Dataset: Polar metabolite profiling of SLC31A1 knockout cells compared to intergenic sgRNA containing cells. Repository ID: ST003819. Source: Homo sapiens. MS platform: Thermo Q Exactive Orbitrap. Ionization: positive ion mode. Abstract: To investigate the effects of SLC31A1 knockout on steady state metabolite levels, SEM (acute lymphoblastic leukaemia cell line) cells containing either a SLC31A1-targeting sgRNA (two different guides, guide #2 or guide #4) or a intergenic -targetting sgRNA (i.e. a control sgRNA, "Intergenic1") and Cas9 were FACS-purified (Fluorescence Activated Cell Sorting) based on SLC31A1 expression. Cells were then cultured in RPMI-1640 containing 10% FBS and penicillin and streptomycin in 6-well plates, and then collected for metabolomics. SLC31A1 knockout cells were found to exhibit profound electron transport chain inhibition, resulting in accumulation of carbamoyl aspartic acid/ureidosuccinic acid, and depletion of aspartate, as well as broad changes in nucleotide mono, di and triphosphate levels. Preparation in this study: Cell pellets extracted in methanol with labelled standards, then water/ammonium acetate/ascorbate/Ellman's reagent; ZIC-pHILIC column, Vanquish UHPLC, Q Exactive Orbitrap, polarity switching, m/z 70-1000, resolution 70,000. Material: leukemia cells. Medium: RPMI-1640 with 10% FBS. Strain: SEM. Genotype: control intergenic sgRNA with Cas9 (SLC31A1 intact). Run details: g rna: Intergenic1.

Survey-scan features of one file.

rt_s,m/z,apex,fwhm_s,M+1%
414,303.070,4.0e5,10,-
414,273.071,4.0e5,9,-
414,559.997,4.0e5,8,-
414,187.126,3.9e5,121,-
414,316.113,3.9e5,17,-
414,179.045,3.5e5,6,-
414,380.118,3.4e5,26,-
414,175.079,3.2e5,16,-
414,388.987,3.1e5,7,-
414,356.097,2.9e5,33,-
414,406.134,2.9e5,11,-
414,152.071,2.8e5,17,-
414,194.056,2.8e5,6,-
414,416.117,2.8e5,11,-
414,317.097,2.8e5,8,-
414,139.039,2.7e5,32,-
414,342.118,2.7e5,14,-
414,209.056,2.7e5,10,-
414,302.123,2.6e5,7,-
414,216.098,2.6e5,10,-
414,122.060,2.6e5,8,-
414,266.065,2.6e5,24,-
414,402.102,2.5e5,13,-
414,268.093,2.2e5,22,-
414,388.123,2.1e5,12,-
416,144.066,2.2e6,15,-
416,367.005,2.1e6,8,19
416,203.139,1.8e6,11,-
416,188.092,1.2e6,13,-
416,275.076,1.2e6,9,-
416,240.086,8.9e5,17,-
416,272.076,8.6e5,29,-
416,257.077,8.4e5,9,-
416,385.124,8.2e5,10,-
416,253.082,8.2e5,9,-
416,113.035,7.4e5,7,-
416,140.071,7.4e5,11,-
416,313.103,6.9e5,25,-
416,138.019,6.7e5,9,-
416,168.011,6.6e5,7,-
416,268.081,6.1e5,11,-
416,197.044,6.0e5,10,-
416,300.107,5.7e5,30,-
416,238.071,5.7e5,11,-
416,278.087,5.4e5,11,-
416,224.055,5.3e5,30,-
416,348.994,4.6e5,7,-
416,240.050,3.9e5,20,-
416,265.093,3.9e5,7,-
416,244.101,3.5e5,13,-
416,134.060,3.5e5,5,-
416,325.102,3.3e5,33,-
416,284.113,3.2e5,10,-
416,170.081,3.2e5,14,-
416,208.060,3.1e5,28,-
416,151.050,3.0e5,8,-
416,194.045,2.9e5,10,-
416,239.066,2.8e5,23,-
416,294.139,2.7e5,5,-
416,309.108,2.7e5,18,-
416,341.097,2.7e5,6,-
416,300.071,2.4e5,30,-
416,300.119,2.3e5,16,-
417,256.081,1.9e6,16,12
417,242.066,1.8e6,10,-
417,168.066,1.8e6,23,-
417,166.061,1.4e6,8,-
417,166.050,1.4e6,9,-
417,128.071,1.4e6,14,-
417,205.118,1.3e6,10,-
417,304.102,1.3e6,31,-
417,290.087,1.3e6,14,-
417,108.044,9.4e5,9,-
417,289.103,9.1e5,25,-
417,311.087,9.1e5,9,-
417,315.070,8.0e5,10,-
417,322.113,6.8e5,31,-
417,157.067,6.3e5,10,-
417,301.103,6.2e5,23,-
417,148.097,6.1e5,13,-
417,332.097,6.1e5,21,-
417,270.061,5.9e5,9,-
417,139.044,5.6e5,7,-
417,254.066,5.4e5,16,-
417,394.134,5.3e5,30,-
417,266.087,5.3e5,11,-
417,139.055,5.1e5,7,-
417,245.066,5.0e5,10,-
417,331.065,4.9e5,10,-
417,265.082,4.7e5,13,-
417,163.050,4.6e5,10,-
417,308.097,4.5e5,14,-
417,386.107,4.4e5,10,-
417,294.118,4.4e5,38,-
417,193.061,4.3e5,11,-
417,310.092,4.1e5,9,-
417,392.118,4.0e5,22,-
417,297.060,3.9e5,9,-
417,354.081,3.8e5,11,-
417,317.086,3.7e5,17,-
